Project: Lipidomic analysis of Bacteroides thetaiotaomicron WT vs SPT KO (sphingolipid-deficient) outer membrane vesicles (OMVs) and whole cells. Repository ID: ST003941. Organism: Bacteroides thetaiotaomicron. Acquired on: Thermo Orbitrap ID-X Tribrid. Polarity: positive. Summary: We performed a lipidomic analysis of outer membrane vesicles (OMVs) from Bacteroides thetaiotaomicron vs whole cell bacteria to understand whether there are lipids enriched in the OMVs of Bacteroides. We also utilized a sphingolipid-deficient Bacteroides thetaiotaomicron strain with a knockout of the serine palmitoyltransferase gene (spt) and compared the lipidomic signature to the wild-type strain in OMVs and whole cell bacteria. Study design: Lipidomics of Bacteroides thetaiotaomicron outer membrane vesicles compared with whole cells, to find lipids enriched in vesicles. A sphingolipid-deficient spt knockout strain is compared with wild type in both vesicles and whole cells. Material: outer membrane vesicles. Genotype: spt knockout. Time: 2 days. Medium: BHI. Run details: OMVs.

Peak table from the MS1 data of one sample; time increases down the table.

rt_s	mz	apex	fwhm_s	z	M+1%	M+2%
29	568.273	2.3e5	4	1	24	-
29	414.198	2.3e5	3	1	14	-
29	610.283	1.9e5	3	1	28	-
29	397.219	1.5e5	3	-	-	-
29	586.283	1.2e5	2	-	-	-
29	440.225	9.9e4	3	1	22	-
29	383.204	9.8e4	4	-	-	-
29	590.255	9.0e4	2	-	-	-
29	226.119	8.8e4	4	-	-	-
29	355.198	8.3e4	3	-	-	-
29	587.261	7.8e4	2	1	37	-
29	266.111	7.7e4	3	-	-	-
29	436.180	7.2e4	3	-	-	-
29	447.237	7.1e4	2	-	-	-
29	511.262	6.6e4	3	-	-	-
29	257.101	6.0e4	2	-	-	-
29	458.226	5.7e4	2	-	-	-
29	402.246	5.5e4	2	-	-	-
29	323.133	5.2e4	2	-	-	-
29	524.780	5.1e4	2	-	-	-
29	718.866	4.9e4	1	-	-	-
29	347.229	4.8e4	4	-	-	-
29	345.224	1.5e5	6	-	-	-
29	357.177	7.8e4	3	-	-	-
29	402.198	7.3e4	3	-	-	-
29	326.182	7.1e4	4	-	-	-
29	553.291	6.5e4	2	-	-	-
29	450.160	6.2e4	3	-	-	-
29	280.165	5.9e4	2	-	-	-
29	398.203	5.5e4	4	-	-	-
29	258.095	5.3e4	4	-	-	-
29	262.128	1.4e5	2	-	-	-
29	280.139	1.1e5	3	-	-	-
29	265.079	9.5e4	3	-	-	-
29	333.116	6.1e4	3	-	-	-
29	245.150	5.7e4	3	-	-	-
30	243.098	1.2e5	3	-	-	-
30	243.134	9.7e4	3	-	-	-
30	227.103	9.4e4	4	-	-	-
30	428.178	8.3e4	3	-	-	-
30	284.099	7.4e4	3	-	-	-
30	225.087	6.1e4	2	-	-	-
30	371.204	5.2e4	3	-	-	-
30	295.140	5.2e4	3	-	-	-
30	428.214	5.1e4	4	-	-	-
31	511.251	2.1e5	4	1	23	-
31	260.160	1.4e5	3	1	12	10
31	226.045	8.1e4	3	-	-	-
31	237.135	5.9e4	3	-	-	-
31	255.158	5.8e4	4	-	-	-
31	383.193	5.7e4	3	-	-	-
31	229.155	5.5e4	3	-	-	-
31	440.214	1.9e5	3	1	17	-
31	387.272	1.2e5	4	1	14	-
31	306.081	1.1e5	4	-	-	-
31	301.129	1.0e5	4	1	16	-
31	292.165	9.5e4	3	-	-	-
31	469.204	8.5e4	4	1	28	-
31	389.240	8.1e4	5	-	-	-
31	452.214	8.0e4	3	-	-	-
31	527.246	7.5e4	3	1	19	-
31	314.182	6.2e4	4	-	-	-
31	549.228	5.8e4	3	-	-	-
31	499.251	5.4e4	4	-	-	-
31	533.233	8.7e4	5	-	-	-
31	272.160	8.2e4	7	-	-	-
31	491.186	7.1e4	4	-	-	-
31	474.196	6.9e4	3	-	-	-
31	282.142	5.8e4	4	-	-	-
31	356.145	5.3e4	3	-	-	-
32	234.085	2.0e5	2	-	-	-
32	375.224	1.8e5	3	1	18	-
32	357.213	1.3e5	4	1	15	-
32	456.147	6.7e4	3	-	-	-
32	612.299	5.4e4	6	-	-	-
32	233.150	5.0e4	4	-	-	-
32	412.183	2.0e5	2	1	14	-
32	434.165	1.4e5	3	1	16	-
32	228.171	5.8e4	3	-	-	-
32	429.192	5.2e4	6	2	55	-
33	513.230	9.1e4	3	1	26	-
33	385.220	8.6e4	3	1	16	-
33	373.220	8.5e4	2	-	-	-
33	290.086	8.1e4	2	-	-	-
33	241.116	6.1e4	2	-	-	-
33	369.225	5.3e4	3	-	-	-
33	261.145	2.1e5	3	1	12	-
33	582.288	2.0e5	3	1	28	-
33	366.214	1.9e5	5	1	21	-
33	604.270	1.4e5	4	1	29	-
33	248.101	1.3e5	2	-	-	-
33	308.122	9.8e4	5	1	14	-
33	407.229	8.0e4	2	-	-	-
33	288.149	6.9e4	2	-	-	-
33	535.212	6.8e4	3	-	-	-
33	296.158	5.1e4	2	-	-	-
33	485.168	4.9e4	2	-	-	-
34	324.988	2.3e5	2	-	-	-
34	249.085	1.7e5	4	-	-	-
34	404.929	1.6e5	2	-	-	-
34	508.961	1.3e5	2	-	-	-
34	566.920	9.9e4	2	-	-	-
34	486.979	8.8e4	2	-	-	-
34	462.888	8.8e4	2	-	-	-
34	242.938	8.6e4	3	-	-	-
34	274.091	8.3e4	2	-	-	-
34	237.085	7.7e4	2	-	-	-
34	283.126	7.6e4	2	-	-	-
34	303.006	6.4e4	2	-	-	-
34	355.161	6.2e4	3	-	-	-
34	464.885	5.4e4	2	-	-	-
34	340.953	5.2e4	2	-	-	-
34	406.926	5.2e4	2	-	-	-
34	624.878	5.1e4	2	-	-	-
34	400.219	3.2e5	2	1	14	-
34	314.111	2.4e5	2	1	14	-
34	269.161	2.4e5	4	1	11	-
34	267.077	2.0e5	2	-	-	-
34	377.143	1.7e5	2	1	13	-
34	245.095	1.2e5	2	-	-	-
34	331.234	5.6e4	4	-	-	-
34	417.192	5.5e4	3	-	-	-
34	300.155	5.3e4	3	-	-	-
34	399.125	5.1e4	2	-	-	-
35	422.201	2.7e5	4	1	23	-
35	435.235	2.6e5	2	1	24	-
35	365.180	2.5e5	2	-	-	-
35	701.287	2.1e5	2	1	38	-
35	237.121	1.7e5	5	-	-	-
35	679.305	1.5e5	3	1	35	-
35	430.172	1.4e5	2	-	-	-
35	478.191	7.8e4	2	-	-	-
35	723.269	6.3e4	2	1	39	-
35	438.198	6.3e4	3	-	-	-
35	460.180	5.9e4	2	-	-	-
35	444.183	5.2e4	2	-	-	-
35	273.132	5.2e4	2	-	-	-
35	736.363	2.5e5	2	1	38	-
35	758.345	2.5e5	2	1	34	-
35	379.676	1.5e5	2	2	38	-
35	390.667	1.5e5	2	2	43	-
35	227.103	1.2e5	4	-	-	-
35	401.658	1.2e5	2	2	45	-
35	271.176	7.9e4	2	-	-	-
35	368.685	7.0e4	2	-	-	-
35	456.209	6.6e4	2	-	-	-
35	588.275	6.1e4	2	-	-	-
35	375.235	5.8e4	2	-	-	-
35	233.090	2.0e5	2	-	-	-
35	448.180	1.0e5	2	-	-	-
35	437.251	9.4e4	2	-	-	-
35	341.182	7.6e4	2	-	-	-
35	426.198	7.5e4	2	-	-	-
35	549.277	6.6e4	2	-	-	-
35	632.265	6.4e4	2	-	-	-
35	344.182	5.5e4	2	-	-	-
35	379.159	5.4e4	2	-	-	-
36	653.362	2.4e5	3	-	-	-
36	499.288	2.3e5	3	-	-	-
36	276.144	1.9e5	3	-	-	-
36	316.137	1.8e5	2	-	-	-
36	644.265	1.5e5	2	-	-	-
36	552.230	1.4e5	2	-	-	-
36	294.155	1.3e5	3	-	-	-
36	285.179	1.1e5	2	-	-	-
36	622.282	1.0e5	3	-	-	-
36	537.228	7.7e4	2	-	-	-
36	675.344	7.6e4	2	-	-	-
36	564.282	7.1e4	2	-	-	-
36	538.286	6.3e4	2	-	-	-
36	329.142	1.1e5	1	-	-	-
36	294.142	9.8e4	5	-	-	-
36	339.164	7.6e4	2	-	-	-
36	612.347	6.8e4	2	-	-	-
36	705.319	5.4e4	2	-	-	-
36	715.302	5.0e4	2	-	-	-
36	451.229	4.9e4	2	-	-	-
37	240.084	3.2e5	3	-	-	-
37	554.293	1.2e5	2	-	-	-
37	427.230	3.2e5	2	2	33	-
37	286.176	3.1e5	2	-	-	-
37	357.213	2.9e5	2	-	-	-
37	368.193	2.8e5	2	-	-	-
37	247.111	2.8e5	3	-	-	-
37	276.171	2.5e5	2	-	-	-
37	578.291	2.4e5	2	-	-	-
37	360.213	2.2e5	2	-	-	-
37	518.259	2.2e5	2	-	-	-
37	471.256	1.9e5	3	-	-	-
37	576.275	1.8e5	2	-	-	-
37	379.208	1.8e5	3	-	-	-
37	329.182	1.7e5	4	-	-	-
37	575.269	1.7e5	2	-	-	-
37	363.201	1.7e5	2	-	-	-
37	738.379	1.7e5	2	-	-	-
37	458.225	1.5e5	2	-	-	-
37	802.446	1.5e5	2	-	-	-
37	452.212	1.5e5	1	-	-	-
37	458.261	1.5e5	2	-	-	-
37	610.283	1.3e5	2	-	-	-
37	823.395	1.3e5	2	-	-	-
37	382.196	1.3e5	3	-	-	-
37	387.235	1.3e5	2	-	-	-
37	269.093	1.3e5	3	-	-	-
37	293.113	1.3e5	2	-	-	-
37	553.289	1.3e5	4	2	58	-
37	334.174	1.2e5	2	-	-	-
37	470.224	1.2e5	2	-	-	-
37	748.374	9.7e4	3	-	-	-
37	502.251	9.5e4	2	-	-	-
37	343.234	8.9e4	2	-	-	-
37	539.282	7.8e4	5	-	-	-
37	578.338	3.4e5	2	-	-	-
37	415.254	3.3e5	1	-	-	-
37	598.331	3.3e5	2	-	-	-
37	444.245	3.3e5	2	-	-	-
37	456.246	3.2e5	2	-	-	-
37	372.187	3.1e5	2	-	-	-
37	546.292	3.1e5	1	-	-	-
37	466.228	3.1e5	2	-	-	-
37	338.169	3.1e5	2	-	-	-
37	451.223	3.0e5	2	-	-	-
37	532.311	3.0e5	2	-	-	-
37	242.186	3.0e5	2	-	-	-
37	263.139	3.0e5	2	-	-	-
37	324.153	2.9e5	3	-	-	-
37	462.215	2.9e5	2	2	62	-
37	366.214	2.8e5	2	-	-	-
37	861.926	2.8e5	2	2	100	-
37	634.283	2.8e5	2	-	-	-
37	227.079	2.8e5	2	-	-	-
37	509.221	2.8e5	1	-	-	-
37	465.195	2.7e5	1	-	-	-
37	253.152	2.7e5	2	-	-	-
37	523.249	2.7e5	2	-	-	-
37	896.463	2.7e5	2	-	-	-
37	481.262	2.6e5	1	-	-	-
37	501.267	2.6e5	2	-	-	-
37	624.335	2.6e5	2	-	-	-
37	632.302	2.6e5	2	-	-	-
37	328.223	2.6e5	2	-	-	-
37	510.233	2.5e5	2	-	-	-
37	421.168	2.5e5	1	-	-	-
37	478.228	2.5e5	2	-	-	-
37	262.165	2.4e5	1	-	-	-
37	606.286	2.4e5	2	-	-	-
37	454.230	2.4e5	1	-	-	-
37	918.444	2.4e5	1	-	-	-
37	616.294	2.3e5	2	-	-	-
37	558.288	2.3e5	2	-	-	-
37	344.228	2.3e5	2	-	-	-
37	485.272	2.3e5	2	-	-	-
37	322.174	2.3e5	2	-	-	-
37	414.200	2.3e5	2	-	-	-
37	864.906	2.2e5	1	-	-	-
37	584.304	2.2e5	2	-	-	-
37	377.142	2.2e5	2	-	-	-
37	365.180	2.2e5	2	-	-	-
37	565.260	2.1e5	2	-	-	-
37	343.198	2.0e5	2	-	-	-
37	566.293	2.0e5	2	-	-	-
37	979.486	2.0e5	2	-	-	-
37	268.127	2.0e5	2	-	-	-
37	243.134	2.0e5	1	-	-	-
37	580.271	2.0e5	2	-	-	-
37	454.266	2.0e5	2	-	-	-
37	717.319	1.9e5	2	-	-	-
37	585.288	1.9e5	1	-	-	-
37	459.280	1.9e5	1	-	-	-
37	379.196	1.9e5	2	-	-	-
37	490.738	1.9e5	1	-	-	-
37	695.339	1.9e5	2	-	-	-
37	556.310	1.9e5	2	-	-	-
37	573.289	1.9e5	2	-	-	-
37	508.252	1.8e5	2	-	-	-
37	760.361	1.8e5	2	-	-	-
37	533.233	1.7e5	2	-	-	-
37	596.341	1.7e5	2	-	-	-
37	648.296	1.7e5	2	-	-	-
37	378.706	1.6e5	2	-	-	-
37	241.116	1.6e5	2	-	-	-
37	310.129	1.6e5	2	-	-	-
37	242.100	1.6e5	2	-	-	-
37	245.096	1.6e5	1	-	-	-
37	576.301	1.6e5	2	-	-	-
37	556.773	1.6e5	1	-	-	-
37	359.229	1.6e5	2	-	-	-
37	330.166	1.5e5	2	-	-	-
37	430.230	1.5e5	2	-	-	-
37	456.257	1.5e5	2	-	-	-
37	333.116	1.5e5	2	-	-	-
37	446.260	1.5e5	2	-	-	-
37	592.273	1.5e5	1	-	-	-
37	626.315	1.5e5	2	-	-	-
37	525.289	1.5e5	1	-	-	-
37	239.149	1.5e5	2	-	-	-
37	575.317	1.5e5	1	-	-	-
37	591.275	1.5e5	1	-	-	-
37	449.214	1.4e5	2	-	-	-
37	458.207	1.4e5	2	-	-	-
37	302.171	1.4e5	2	-	-	-
37	285.135	1.4e5	2	-	-	-
37	385.256	1.4e5	2	-	-	-
37	957.504	1.3e5	2	-	-	-
37	352.148	1.3e5	2	-	-	-
37	328.139	1.3e5	2	-	-	-
37	541.262	1.2e5	1	-	-	-
37	431.214	1.2e5	2	-	-	-
37	357.177	1.2e5	2	-	-	-
37	604.307	1.2e5	2	-	-	-
37	486.256	1.2e5	2	-	-	-
37	283.175	1.2e5	1	-	-	-
37	582.325	1.1e5	3	-	-	-
37	500.262	1.1e5	2	-	-	-
37	667.341	1.1e5	2	-	-	-
37	250.116	1.1e5	2	-	-	-
37	441.235	1.1e5	2	-	-	-
37	490.228	1.1e5	2	-	-	-
37	569.293	1.1e5	2	-	-	-
37	507.254	1.0e5	3	-	-	-
37	314.171	1.0e5	3	-	-	-
37	614.314	9.3e4	3	-	-	-
37	561.265	9.2e4	2	-	-	-
37	600.335	9.2e4	2	-	-	-
37	547.285	9.0e4	2	-	-	-
37	242.150	9.0e4	2	-	-	-
37	470.261	8.6e4	3	-	-	-
37	577.261	8.6e4	2	-	-	-
37	495.256	8.4e4	3	-	-	-
37	310.175	8.1e4	3	-	-	-
37	415.230	7.3e4	2	-	-	-
37	678.307	7.3e4	2	-	-	-
38	618.323	3.0e5	2	1	32	-
38	479.256	3.0e5	2	2	48	-
38	785.386	2.9e5	2	-	-	-
38	283.105	2.3e5	2	-	-	-
38	856.457	1.7e5	1	-	-	-
38	510.751	1.7e5	2	-	-	-
38	539.319	1.7e5	2	-	-	-
38	636.344	1.6e5	2	-	-	-
38	742.373	1.6e5	2	-	-	-
38	488.271	1.5e5	2	-	-	-
38	600.299	1.4e5	2	-	-	-
38	244.154	1.3e5	1	-	-	-
38	622.365	1.2e5	2	-	-	-
38	864.404	1.1e5	2	-	-	-
38	513.267	9.3e4	3	-	-	-
38	644.339	8.2e4	3	-	-	-
38	316.187	7.9e4	4	-	-	-
38	273.119	6.2e4	2	-	-	-
38	262.098	3.0e5	3	-	-	-
38	652.412	2.3e5	2	-	-	-
38	288.217	1.5e5	2	-	-	-
38	532.297	9.9e4	2	-	-	-
39	294.228	1.3e5	2	-	-	-
39	446.274	9.0e4	2	-	-	-
39	320.243	8.0e4	2	-	-	-
40	360.192	2.4e5	3	1	20	-
40	696.438	8.4e4	3	1	29	-
40	254.161	6.2e4	7	-	-	-
41	434.222	6.6e4	5	2	63	-
41	270.156	5.6e4	9	-	-	-
41	268.104	5.2e4	6	-	-	-
44	224.128	1.5e5	155	-	-	-
79	222.113	4.9e4	47	-	-	-
89	227.139	2.6e5	27	-	-	-
90	249.121	7.6e4	20	-	-	-
108	222.112	5.0e4	53	-	-	-
108	243.134	5.2e4	19	-	-	-
122	262.098	7.7e4	10	1	16	-
124	283.105	2.0e5	11	1	16	-
125	261.123	1.4e5	25	-	-	-
135	372.187	7.3e4	31	1	16	-
136	416.213	1.1e5	25	-	-	-
138	698.409	8.5e4	6	-	-	-
140	264.217	7.6e4	27	1	19	-
141	233.126	9.6e4	14	1	14	-
142	228.196	1.0e5	28	-	-	-
143	460.239	1.4e5	18	1	19	4
144	360.192	1.1e5	5	1	20	-
144	247.210	5.8e4	26	-	-	-
144	372.132	5.8e4	5	1	26	-
145	388.254	5.5e4	20	-	-	-
146	279.236	5.5e4	24	-	-	-
146	504.265	2.1e5	14	1	23	5
146	491.250	5.0e4	4	1	18	-
148	493.229	8.5e4	4	1	22	-
149	432.280	1.5e5	14	1	19	-
150	548.291	1.6e5	10	1	30	-
150	766.446	6.6e4	3	1	32	-
150	490.286	5.7e4	13	-	-	-
151	477.310	6.7e4	10	-	-	-
152	260.222	2.6e5	37	-	-	-
153	476.307	2.6e5	10	-	-	-
153	479.256	1.2e5	3	2	53	-
153	592.318	1.0e5	7	-	-	-
153	534.312	9.0e4	8	1	30	-
154	434.222	1.4e5	6	2	42	-
155	652.403	5.4e4	3	1	44	-
156	306.121	1.1e5	4	1	17	-
